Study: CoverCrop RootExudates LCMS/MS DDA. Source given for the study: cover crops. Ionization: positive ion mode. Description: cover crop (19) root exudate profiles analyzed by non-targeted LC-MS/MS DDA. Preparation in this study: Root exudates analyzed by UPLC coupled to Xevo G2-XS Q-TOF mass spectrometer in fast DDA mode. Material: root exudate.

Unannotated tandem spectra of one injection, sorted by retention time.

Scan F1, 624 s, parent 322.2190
[69.071,22], [95.048,25], [98.981,22], [98.991,100], [100.990,35], [107.090,29], [109.098,53], [111.119,24], [119.088,27], [121.101,66], [121.113,46], [123.123,62], [133.097,24], [137.127,43], [161.099,46], [163.153,62], [164.147,25], [167.088,27], [174.091,25], [183.116,38], [185.008,47], [189.107,22], [207.101,27], [208.124,27], [209.130,27], [221.107,25], [223.137,22], [249.075,63], [265.019,31], [267.173,40], [277.166,27], [282.268,24], [293.227,35], [295.190,29], [305.238,27], [306.154,27]

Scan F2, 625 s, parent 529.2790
[127.085,7], [133.094,5], [175.060,4], [195.103,4], [209.119,3], [210.085,6], [266.981,4], [277.186,4], [309.140,3], [353.148,4], [363.886,4], [365.148,13], [365.171,4], [384.728,4], [407.142,100], [417.177,3], [430.366,4], [448.170,4], [467.231,4], [483.241,4], [484.335,3], [489.305,5]

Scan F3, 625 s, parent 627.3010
[132.977,35], [133.085,31], [151.092,44], [210.099,34], [222.095,60], [275.154,45], [319.227,36], [326.197,30], [368.190,57], [390.670,30], [401.143,29], [405.111,71], [415.255,39], [429.239,50], [453.817,65], [455.213,29], [474.421,41], [482.990,34], [486.150,27], [486.326,31], [499.274,100], [499.296,40], [499.314,27], [500.270,34], [500.739,35], [517.321,84], [528.286,51], [530.314,30], [546.199,34], [569.225,43], [578.817,31], [583.179,41], [587.235,86], [592.169,35], [606.828,46], [610.794,41]

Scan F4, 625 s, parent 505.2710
[130.066,13], [135.075,16], [135.084,16], [162.101,18], [199.043,13], [213.160,15], [217.091,17], [219.138,16], [256.749,13], [269.220,20], [291.232,16], [305.209,13], [307.138,15], [353.080,15], [363.283,23], [381.108,26], [383.130,74], [385.172,13], [409.257,14], [418.293,29], [424.146,55], [424.167,24], [426.514,23], [433.325,19], [440.234,14], [445.337,21], [462.307,29], [462.345,15], [487.357,15], [488.240,13], [489.415,20], [489.678,13], [496.283,13], [505.268,100]

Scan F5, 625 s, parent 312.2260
[72.073,16], [85.031,28], [105.073,26], [109.095,18], [109.106,42], [156.958,26], [161.128,27], [175.150,18], [197.139,32], [198.137,27], [201.039,18], [201.137,36], [201.162,23], [209.101,51], [210.132,30], [211.060,27], [211.068,46], [225.072,92], [226.079,33], [228.060,20], [239.090,100], [240.085,19], [240.095,29], [240.110,31], [251.125,17], [253.013,22], [253.098,25], [270.067,18], [270.219,27], [271.168,25], [294.225,17], [295.230,35], [296.064,19], [296.159,46], [296.170,21], [298.219,25]

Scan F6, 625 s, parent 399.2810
[73.031,24], [81.075,27], [113.105,21], [121.062,19], [123.116,23], [126.046,24], [130.045,19], [133.069,20], [143.093,42], [149.058,21], [177.089,26], [178.155,19], [183.940,20], [187.103,31], [197.079,21], [210.100,32], [273.074,21], [278.166,21], [299.248,22], [300.159,20], [302.158,20], [313.202,21], [315.161,52], [315.228,21], [316.162,29], [316.205,37], [319.171,19], [322.181,27], [341.038,21], [358.231,27], [359.129,21], [359.146,37], [359.219,100], [372.328,20], [382.355,20], [391.712,23]

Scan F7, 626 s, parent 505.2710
[85.104,13], [100.122,17], [110.039,12], [147.089,13], [149.094,12], [177.126,12], [187.143,12], [190.864,18], [195.059,12], [244.201,12], [313.054,29], [321.140,12], [354.244,11], [378.772,31], [381.107,25], [381.164,15], [382.193,15], [383.116,100], [383.135,21], [385.316,21], [392.314,13], [418.263,18], [422.220,12], [423.259,13], [424.146,38], [424.174,12], [431.285,14], [432.366,12], [434.235,12], [445.285,16], [465.250,25], [465.284,17], [484.337,17]

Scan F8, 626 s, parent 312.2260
[81.069,15], [94.074,17], [105.034,18], [107.090,21], [115.061,17], [123.121,29], [125.133,20], [127.979,16], [128.059,18], [133.040,23], [137.059,32], [137.138,16], [157.106,25], [198.140,32], [211.067,49], [212.072,23], [213.170,29], [225.065,16], [225.076,100], [226.076,40], [226.094,31], [226.158,16], [239.088,36], [240.104,33], [243.158,16], [253.100,29], [253.111,47], [254.182,16], [256.178,23], [267.127,27], [268.132,22], [294.231,29], [295.195,19], [296.161,80], [296.331,47], [312.225,17]

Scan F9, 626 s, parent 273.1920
[57.071,13], [71.087,18], [83.085,16], [88.076,22], [105.041,14], [127.053,22], [133.099,13], [135.091,15], [135.122,13], [137.971,17], [147.080,14], [148.081,15], [150.039,32], [154.013,15], [161.095,15], [173.049,15], [179.082,20], [180.083,29], [181.083,24], [181.096,55], [196.118,36], [203.111,15], [206.978,15], [217.162,54], [223.049,13], [244.087,17], [244.124,22], [245.090,39], [245.114,14], [245.128,22], [256.107,17], [256.120,22], [257.139,15], [258.115,38], [259.132,100], [259.149,36]

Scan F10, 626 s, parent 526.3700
[59.049,12], [77.063,8], [83.050,8], [85.104,16], [89.062,31], [89.067,19], [97.068,11], [97.101,16], [103.039,100], [103.046,43], [103.079,18], [113.134,7], [119.066,10], [131.077,7], [133.087,11], [133.096,8], [134.096,11], [147.063,9], [147.070,17], [154.047,7], [163.093,7], [181.125,7], [191.091,10], [204.062,7], [232.141,7], [257.253,14], [271.272,8], [289.181,9], [329.178,8], [344.236,7], [364.409,8], [403.138,8], [421.263,7], [483.361,7], [484.436,9], [486.263,13]

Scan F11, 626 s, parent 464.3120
[97.103,3], [123.083,6], [125.103,4], [140.108,3], [210.130,4], [225.092,3], [250.218,7], [281.133,3], [322.246,9], [346.213,3], [365.194,4], [365.206,10], [373.280,3], [383.145,3], [401.252,3], [401.269,7], [425.212,34], [425.237,4], [428.310,9], [428.325,4], [446.327,100], [447.319,14], [447.342,7]

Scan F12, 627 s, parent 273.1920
[57.067,25], [105.034,29], [105.039,27], [105.066,40], [111.009,33], [122.102,27], [130.066,41], [133.104,27], [135.123,28], [145.018,47], [158.111,25], [159.034,30], [165.078,95], [171.084,34], [174.080,42], [180.081,46], [181.109,41], [191.088,46], [192.114,28], [197.940,27], [199.977,24], [205.125,37], [216.182,60], [217.158,25], [225.123,40], [230.068,28], [231.163,30], [235.762,42], [244.126,93], [245.118,84], [246.038,31], [258.126,51], [258.137,49], [259.130,100], [259.147,69], [260.057,27]

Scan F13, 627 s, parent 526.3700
[71.087,23], [73.066,37], [87.044,17], [89.063,91], [103.038,100], [103.043,79], [103.077,41], [131.066,18], [133.086,58], [147.062,12], [169.194,18], [170.098,12], [171.108,26], [175.096,19], [177.114,21], [187.007,18], [204.062,12], [213.211,12], [230.176,12], [235.116,13], [269.153,36], [301.276,61], [302.077,18], [311.001,12], [314.218,12], [323.189,15], [326.291,11], [354.314,11], [387.251,17], [401.216,12], [404.157,14], [408.365,13], [485.303,12], [485.319,11], [486.154,23], [487.338,22]

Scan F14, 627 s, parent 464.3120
[81.078,3], [123.119,4], [133.110,4], [143.096,3], [161.139,3], [165.162,4], [173.146,3], [250.214,6], [250.232,7], [279.169,4], [322.247,7], [365.187,13], [365.202,12], [367.196,3], [373.280,5], [376.961,3], [382.177,4], [382.285,4], [401.262,11], [411.312,3], [423.247,4], [425.218,40], [425.233,13], [428.322,4], [446.327,100], [446.355,16], [447.336,17]

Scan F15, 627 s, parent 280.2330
[67.052,17], [67.057,17], [69.071,31], [77.038,19], [79.056,43], [79.061,14], [81.066,33], [81.072,79], [83.085,43], [83.090,15], [91.051,19], [91.058,27], [93.071,75], [93.076,22], [95.084,98], [95.092,37], [96.087,20], [97.101,45], [100.077,21], [105.071,60], [107.086,48], [107.096,14], [109.099,68], [109.110,45], [119.085,71], [121.099,24], [121.109,20], [123.116,29], [123.128,17], [133.104,16], [147.119,57], [175.143,13], [201.047,65], [202.051,100], [202.066,16], [245.229,16]

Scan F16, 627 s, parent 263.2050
[67.054,30], [81.070,100], [91.053,35], [93.069,22], [95.086,68], [97.002,7], [105.068,16], [107.085,15], [109.100,54], [113.104,10], [119.086,42], [119.094,23], [121.103,46], [123.119,21], [133.102,10], [133.113,10], [134.107,15], [136.932,10], [147.114,15], [149.099,9], [155.086,8], [162.134,7], [177.160,9], [189.162,9], [193.101,9], [205.108,8], [206.095,11], [206.107,11], [207.105,51], [208.130,17], [219.116,9], [219.129,9], [220.125,12], [233.147,8], [235.148,26], [248.068,8]

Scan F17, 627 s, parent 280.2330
[67.054,38], [69.070,9], [79.055,23], [81.071,59], [83.087,13], [83.092,9], [91.058,26], [93.070,36], [95.087,100], [97.066,10], [97.101,23], [97.107,12], [105.071,36], [107.086,31], [109.103,58], [110.108,6], [111.083,11], [111.122,6], [119.087,35], [120.089,6], [121.102,32], [123.118,23], [123.124,10], [125.095,10], [133.101,47], [134.104,7], [135.119,24], [147.118,24], [148.122,9], [174.057,7], [175.146,8], [175.158,14], [189.166,8], [202.052,44], [245.229,13], [263.235,9]

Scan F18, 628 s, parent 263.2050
[67.056,14], [68.061,9], [79.056,29], [81.070,70], [81.077,13], [81.081,11], [91.052,37], [93.073,27], [95.086,100], [105.067,13], [105.073,16], [107.091,10], [109.103,42], [109.109,23], [119.093,12], [133.095,17], [133.101,14], [137.128,12], [137.141,12], [139.114,10], [149.134,9], [161.142,14], [192.085,11], [192.095,12], [193.104,10], [205.099,9], [206.098,9], [206.115,27], [207.105,70], [222.150,10], [226.071,12], [234.139,18], [235.133,11], [235.143,14], [249.147,10], [249.156,12]

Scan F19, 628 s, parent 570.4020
[85.107,8], [87.050,12], [89.062,21], [99.118,7], [103.039,100], [103.075,11], [104.049,7], [111.124,10], [113.126,11], [117.092,9], [127.148,10], [133.086,32], [137.137,7], [147.067,31], [147.103,10], [148.089,9], [163.097,14], [169.193,15], [177.113,19], [211.157,8], [213.214,11], [235.116,17], [235.127,10], [275.153,8], [276.208,8], [277.165,8], [297.206,7], [301.275,22], [343.169,7], [428.196,8], [433.155,11], [487.353,11], [489.332,9], [511.306,9], [529.175,7], [552.062,9]

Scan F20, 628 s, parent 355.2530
[84.959,10], [107.062,8], [107.087,12], [119.085,8], [121.107,17], [127.069,8], [149.129,11], [155.023,10], [163.112,10], [165.062,9], [165.881,8], [167.897,10], [183.121,14], [186.106,9], [193.106,9], [207.113,11], [207.964,8], [213.996,10], [220.129,12], [222.968,9], [225.128,11], [226.761,8], [249.166,8], [254.872,19], [271.014,9], [272.220,9], [277.167,13], [278.170,18], [285.139,9], [294.319,9], [298.164,22], [314.242,41], [315.189,62], [324.328,13], [337.217,9], [355.250,100]

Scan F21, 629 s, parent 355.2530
[67.058,25], [76.041,30], [91.057,30], [95.088,25], [124.044,26], [136.095,63], [138.025,29], [155.050,31], [156.088,25], [164.874,44], [166.134,28], [170.109,35], [171.115,41], [172.097,59], [179.115,31], [193.069,25], [196.163,26], [197.136,65], [207.118,63], [221.093,26], [235.157,52], [239.152,27], [241.116,63], [249.160,45], [253.063,28], [253.124,39], [254.874,65], [263.159,26], [267.175,39], [271.213,42], [277.165,34], [314.242,51], [314.258,100], [315.194,42], [315.213,46], [324.095,41]

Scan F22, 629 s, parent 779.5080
[60.055,1], [159.116,1], [449.324,1], [456.826,1], [502.316,1], [502.937,1], [577.002,1], [708.325,1], [708.377,1], [713.826,1], [718.800,1], [779.515,100]

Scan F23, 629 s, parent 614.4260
[85.102,12], [103.040,100], [103.068,16], [131.069,22], [133.088,20], [147.073,12], [147.096,21], [163.098,21], [175.095,12], [177.115,29], [191.090,15], [208.128,19], [213.230,15], [235.117,22], [251.144,12], [257.236,11], [257.250,43], [258.255,68], [265.169,11], [270.255,20], [272.233,12], [289.152,16], [297.193,14], [303.185,21], [305.216,19], [421.359,14], [434.011,13], [442.377,11], [469.819,16], [526.430,12], [535.136,13], [568.324,14], [574.240,12], [596.361,35], [596.395,15], [597.443,29]

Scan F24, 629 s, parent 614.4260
[99.126,29], [103.038,100], [103.046,42], [103.072,23], [104.044,21], [119.071,13], [133.085,14], [147.071,13], [147.100,13], [163.101,13], [169.190,17], [177.112,32], [177.126,19], [207.116,19], [207.129,15], [213.213,17], [213.224,20], [233.217,13], [257.252,15], [295.173,18], [301.272,78], [308.094,14], [336.117,19], [385.186,17], [395.200,32], [429.306,16], [441.258,38], [456.081,13], [496.244,15], [531.261,13], [553.365,26], [556.659,19], [569.401,16], [573.341,18], [597.307,35], [597.379,24]

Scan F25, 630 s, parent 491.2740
[112.080,36], [139.074,36], [150.105,40], [153.135,84], [177.095,48], [184.896,52], [193.087,44], [237.154,48], [240.911,50], [241.048,54], [241.825,40], [254.196,76], [262.084,40], [275.038,40], [286.137,40], [297.256,38], [304.096,38], [309.162,46], [365.147,66], [367.248,48], [370.233,54], [371.156,38], [371.300,48], [374.237,56], [385.209,52], [385.247,42], [386.319,100], [421.222,60], [424.724,42], [431.267,46], [445.284,56], [447.331,56], [450.279,82], [456.297,42], [459.290,40], [473.421,46]

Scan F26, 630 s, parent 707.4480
[135.086,2], [209.119,1], [223.144,4], [241.162,4], [279.087,2], [292.248,1], [296.063,3], [325.175,1], [367.175,2], [376.201,1], [377.198,1], [379.186,1], [381.155,1], [384.254,1], [385.184,2], [407.680,1], [409.057,2], [411.203,1], [451.290,2], [509.066,1], [521.340,3], [525.378,3], [535.422,3], [536.405,1], [536.419,1], [539.236,1], [549.425,2], [587.408,1], [619.329,2], [621.420,1], [624.830,2], [631.367,2], [655.364,3], [700.385,1], [701.160,2], [707.456,100]

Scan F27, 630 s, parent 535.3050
[142.090,12], [170.096,10], [175.077,8], [177.082,11], [217.188,10], [231.095,9], [232.127,8], [245.129,8], [256.269,12], [275.059,9], [277.096,10], [284.210,10], [289.126,9], [293.147,11], [307.112,10], [319.040,9], [339.217,8], [345.183,11], [350.270,9], [351.218,8], [355.127,12], [364.404,11], [367.207,11], [413.815,16], [431.818,8], [435.195,9], [438.315,24], [447.311,8], [453.320,9], [466.207,9], [475.299,8], [479.868,9], [489.307,9], [495.320,10], [499.366,11], [535.301,100]

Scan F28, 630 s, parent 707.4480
[133.081,2], [219.035,2], [223.149,9], [223.158,7], [266.216,2], [298.204,2], [316.152,2], [341.264,2], [359.079,2], [371.286,2], [395.194,2], [396.978,2], [401.246,2], [401.352,3], [445.346,2], [536.404,2], [542.279,2], [548.333,2], [557.314,2], [567.301,2], [569.154,2], [577.926,3], [579.107,2], [591.240,2], [606.301,2], [608.258,2], [618.420,2], [621.214,2], [649.357,2], [662.260,4], [666.430,4], [667.429,2], [672.120,2], [690.401,2], [690.539,3], [707.447,100]

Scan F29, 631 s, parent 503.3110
[55.053,11], [121.073,15], [123.084,8], [163.079,10], [168.038,13], [177.106,9], [180.142,12], [189.104,12], [247.068,21], [248.236,13], [252.149,11], [263.183,18], [275.080,9], [284.208,14], [290.150,9], [307.184,9], [311.032,11], [316.878,11], [318.206,8], [327.141,10], [343.150,9], [369.108,11], [380.179,8], [386.172,9], [407.337,26], [417.286,11], [422.185,8], [434.498,12], [440.782,21], [453.284,12], [463.300,25], [466.738,9], [473.114,8], [485.324,100], [486.320,8], [486.336,14]

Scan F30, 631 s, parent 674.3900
[72.054,15], [183.096,6], [204.145,10], [241.099,9], [287.183,7], [325.141,6], [368.279,10], [375.117,7], [388.213,7], [444.265,8], [447.244,8], [468.271,6], [476.273,7], [499.756,9], [501.231,10], [511.432,7], [523.297,7], [533.370,28], [533.391,61], [534.386,45], [534.413,17], [535.409,10], [540.123,8], [551.390,9], [551.414,8], [595.358,7], [601.257,16], [613.354,11], [629.324,7], [629.401,6], [631.360,100], [632.373,62], [635.256,7], [656.817,9], [657.371,7], [674.380,59]

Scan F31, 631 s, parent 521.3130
[101.121,4], [213.123,4], [224.075,4], [233.100,8], [249.126,4], [252.138,4], [252.192,6], [263.073,4], [268.175,3], [281.058,3], [281.076,8], [282.058,5], [285.231,3], [287.133,7], [329.050,3], [333.201,3], [356.173,4], [368.207,4], [387.253,100], [387.270,14], [388.254,29], [397.260,4], [398.141,8], [399.120,5], [409.653,4], [412.203,3], [422.233,6], [439.146,5], [440.151,5], [440.169,4], [441.155,6], [461.295,13], [481.262,6], [481.318,5], [481.339,5], [482.267,5]

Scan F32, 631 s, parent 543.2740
[69.068,17], [98.975,19], [176.104,22], [203.037,20], [204.064,16], [273.155,17], [286.214,59], [302.671,19], [305.257,22], [308.122,26], [327.190,20], [360.440,28], [377.094,29], [379.160,27], [379.173,47], [382.246,26], [385.181,31], [408.342,17], [409.274,16], [411.046,19], [420.189,32], [425.380,36], [426.361,34], [427.374,24], [442.379,30], [444.254,19], [463.250,46], [463.269,100], [463.348,21], [464.242,31], [498.406,17], [499.284,18], [502.217,49], [503.326,85], [524.394,17], [526.498,17]

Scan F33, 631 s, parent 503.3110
[89.055,22], [111.122,32], [121.067,33], [123.076,24], [132.038,21], [133.092,41], [134.104,38], [136.083,28], [147.117,24], [174.976,22], [195.133,41], [196.139,28], [198.058,31], [239.147,34], [245.048,24], [304.164,24], [305.139,40], [314.175,26], [318.732,26], [377.234,22], [379.166,45], [380.182,29], [381.161,31], [381.368,31], [387.184,24], [400.320,23], [407.342,75], [422.203,22], [422.230,28], [429.121,38], [443.360,59], [460.343,27], [463.308,52], [468.411,21], [485.312,100], [487.171,43]

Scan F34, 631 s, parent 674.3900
[83.092,14], [120.055,8], [140.072,12], [201.122,8], [223.064,10], [253.198,8], [273.188,8], [276.090,8], [384.172,7], [436.230,20], [448.238,7], [490.254,9], [522.820,14], [524.821,12], [528.122,9], [533.371,91], [533.395,68], [534.368,11], [534.386,21], [549.266,9], [551.031,8], [551.375,15], [556.178,11], [575.462,7], [613.402,8], [617.220,12], [620.574,7], [628.391,13], [631.336,32], [631.359,100], [631.393,12], [632.366,30], [632.387,32], [633.395,8], [643.918,7], [650.301,7]

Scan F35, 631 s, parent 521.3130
[137.050,10], [139.062,8], [141.132,8], [208.076,7], [209.097,9], [216.049,8], [223.110,8], [248.199,8], [271.813,10], [274.128,17], [281.052,12], [293.164,10], [304.101,8], [315.173,8], [325.245,8], [327.230,8], [369.253,9], [380.856,8], [384.114,12], [387.245,98], [387.262,100], [388.265,21], [400.138,8], [405.247,21], [405.466,10], [415.253,16], [439.131,12], [439.164,24], [439.319,10], [440.159,54], [463.351,10], [475.373,9], [480.275,10], [480.302,22], [503.379,20], [509.260,25]

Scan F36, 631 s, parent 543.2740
[83.087,15], [122.051,17], [208.172,23], [217.161,17], [237.095,14], [249.109,18], [267.225,33], [286.228,19], [303.132,25], [303.163,27], [311.147,21], [372.276,19], [379.150,23], [379.166,77], [385.184,35], [401.150,15], [406.124,22], [409.229,36], [423.253,14], [424.359,90], [425.378,15], [427.359,17], [427.387,14], [437.293,15], [440.382,15], [442.371,39], [463.263,100], [464.244,15], [464.256,31], [465.263,52], [470.265,17], [499.143,35], [501.300,30], [502.374,15], [503.339,94], [537.862,30]

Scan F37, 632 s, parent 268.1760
[106.069,4], [107.075,3], [117.056,5], [118.065,3], [129.069,4], [130.067,31], [131.068,5], [131.073,6], [131.080,4], [144.081,9], [156.082,3], [156.100,3], [157.083,7], [157.093,4], [167.075,4], [168.084,22], [169.084,5], [170.097,11], [171.098,5], [180.078,7], [181.085,4], [181.094,4], [182.097,100], [183.096,10], [183.104,29], [194.099,7], [196.111,24], [196.121,21], [198.122,4], [210.131,24], [211.129,5], [214.160,9], [252.167,3], [253.188,3]

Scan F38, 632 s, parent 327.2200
[57.070,100], [91.061,30], [93.073,41], [94.065,30], [96.081,30], [114.112,56], [129.071,45], [136.074,32], [142.080,39], [145.065,35], [147.094,30], [147.117,41], [148.092,30], [153.061,30], [156.085,41], [158.090,73], [162.132,42], [170.096,74], [173.063,42], [174.129,32], [181.097,32], [184.079,35], [197.137,41], [199.104,30], [201.030,30], [210.136,30], [227.878,62], [257.202,77], [264.186,33], [267.179,32], [268.256,38], [271.125,58], [285.225,81], [285.241,59], [307.132,35], [327.222,93]

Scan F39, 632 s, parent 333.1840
[95.092,65], [107.083,56], [111.117,44], [116.875,42], [135.119,46], [137.062,74], [140.118,49], [148.113,58], [155.089,56], [163.052,63], [165.115,42], [173.101,70], [181.068,46], [188.112,42], [190.103,49], [201.056,46], [209.119,42], [221.120,44], [225.133,65], [235.089,91], [260.147,56], [260.240,58], [263.164,65], [275.157,58], [277.107,44], [278.196,49], [283.250,56], [292.255,100], [293.238,46], [293.252,70], [293.269,63], [313.211,53], [315.054,49], [315.215,46], [316.124,46], [319.227,60]

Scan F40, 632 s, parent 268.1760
[93.058,3], [107.073,4], [118.069,3], [130.066,13], [144.085,3], [156.080,4], [157.092,4], [165.071,4], [167.073,4], [168.081,17], [169.090,5], [170.099,10], [180.084,8], [181.089,4], [182.097,100], [183.104,22], [184.109,6], [196.113,39], [197.119,11], [198.124,4], [210.130,6], [214.160,4], [266.194,3]
